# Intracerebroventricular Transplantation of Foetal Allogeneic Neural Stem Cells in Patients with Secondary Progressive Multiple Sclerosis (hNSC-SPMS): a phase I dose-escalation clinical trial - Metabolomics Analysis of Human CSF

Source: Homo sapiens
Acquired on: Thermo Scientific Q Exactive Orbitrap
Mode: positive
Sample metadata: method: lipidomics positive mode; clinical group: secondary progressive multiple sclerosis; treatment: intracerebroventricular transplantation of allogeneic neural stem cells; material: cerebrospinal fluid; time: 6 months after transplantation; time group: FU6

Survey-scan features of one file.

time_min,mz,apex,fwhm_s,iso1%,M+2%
3.31,220.0946,6.7e4,47,-,-
3.31,303.0527,2.6e4,30,-,-
3.31,203.0628,2.5e4,46,-,-
3.31,346.1012,2.5e4,30,-,-
3.31,531.2725,2.0e4,18,-,-
3.33,219.0655,4.9e4,46,-,-
3.33,263.0917,3.6e4,48,-,-
3.33,277.1689,3.1e4,50,-,-
3.36,579.5350,7.0e4,8,-,-
3.36,614.5722,5.2e4,8,-,-
3.36,457.1537,1.9e4,47,-,-
3.38,568.5666,4.6e4,7,-,-
3.38,266.1198,2.0e4,30,-,-
3.40,601.4870,3.9e4,22,-,-
3.40,738.5917,3.2e4,18,-,-
3.40,694.9876,2.8e4,96,-,-
3.40,679.0143,2.2e4,50,-,-
3.40,177.0184,2.0e4,14,-,-
3.40,238.0612,1.7e4,16,-,-
3.40,197.1287,1.6e4,12,-,-
3.42,607.5662,6.4e4,7,-,-
3.42,642.6031,6.3e4,7,-,-
3.42,597.0110,2.7e4,60,-,-
3.44,647.4591,7.5e4,8,-,-
3.44,764.5738,2.9e4,23,-,-
3.47,1055.2983,5.9e4,7,88,-
3.47,1054.2978,5.1e4,7,-,-
3.47,259.0967,1.8e4,35,-,-
3.47,381.2976,1.6e4,23,-,-
3.47,353.2669,1.5e4,12,-,-
3.49,1129.3167,7.1e4,7,90,59
3.49,1128.3162,6.2e4,7,-,-
3.49,612.9848,3.6e4,77,-,-
3.49,776.9903,2.0e4,37,-,-
3.51,1203.3359,5.4e4,7,105,75
3.51,205.0858,3.7e4,133,-,-
3.51,265.1434,2.1e4,113,-,-
3.51,271.2268,1.8e4,78,-,-
3.51,496.3405,1.7e4,17,-,-
3.51,222.0649,1.5e4,8,-,-
3.53,660.6142,1.1e5,17,50,-
3.53,471.2144,3.9e4,60,-,-
3.53,628.9586,3.1e4,59,-,-
3.53,685.6364,2.5e4,25,-,-
3.55,727.6817,5.9e4,23,69,-
3.55,1277.3556,4.8e4,8,95,-
3.55,809.6661,1.7e4,9,-,-
3.55,394.3461,1.5e4,34,-,-
3.57,423.2142,9.1e4,90,31,-
3.57,161.0960,3.0e4,94,-,-
3.57,239.0758,2.9e4,37,-,-
3.57,547.2249,2.5e4,83,-,-
3.57,453.2249,2.4e4,57,-,-
3.57,570.1898,1.9e4,10,-,-
3.57,255.1033,1.8e4,17,-,-
3.60,483.2720,7.3e4,73,-,-
3.60,768.7072,5.8e4,7,-,-
3.60,674.6298,3.9e4,17,53,-
3.60,657.6051,2.2e4,8,-,-
3.60,441.1898,2.0e4,46,-,-
3.60,156.1384,1.8e4,69,-,-
3.60,202.0675,1.8e4,65,-,-
3.60,452.3947,1.7e4,56,-,-
3.60,460.1281,1.6e4,8,-,-
3.62,804.7108,5.3e4,14,64,38
3.62,782.7227,4.9e4,12,-,-
3.62,699.6496,2.0e4,9,-,-
3.62,186.1489,2.0e4,78,-,-
3.64,796.7384,1.0e5,7,51,-
3.64,366.9757,3.6e4,52,-,-
3.64,264.0900,1.7e4,14,-,-
3.66,769.6738,1.3e5,17,67,22
3.66,810.7541,7.7e4,7,49,-
3.66,822.7541,3.8e4,9,-,-
3.66,457.1366,1.6e4,16,-,-
3.68,441.2250,1.9e5,72,27,-
3.68,284.9724,1.8e5,60,-,-
3.68,381.1673,1.8e5,63,25,-
3.68,824.7697,1.1e5,7,52,-
3.68,448.9787,9.0e4,53,-,-
3.68,400.1812,8.2e4,68,-,-
3.68,300.9464,8.0e4,59,-,-
3.68,464.9527,6.3e4,50,-,-
3.68,546.9559,6.2e4,65,-,-
3.68,515.0080,5.8e4,76,-,-
3.68,876.8004,5.3e4,5,-,-
3.68,850.7846,3.8e4,7,-,-
3.68,562.9295,3.6e4,55,-,-
3.68,340.3485,3.5e4,94,-,-
3.68,382.9496,2.7e4,40,-,-
3.68,480.9267,2.6e4,93,-,-
3.68,710.9618,2.5e4,52,-,-
3.68,136.9402,2.5e4,60,-,-
3.68,351.0016,2.1e4,53,-,-
3.68,260.9280,1.5e4,16,-,-
3.68,523.0970,1.4e4,10,-,-
3.68,523.1883,1.4e4,8,-,-
3.68,475.0927,1.3e4,8,-,-
3.70,437.2730,2.2e5,87,-,-
3.70,489.2250,1.0e5,64,36,-
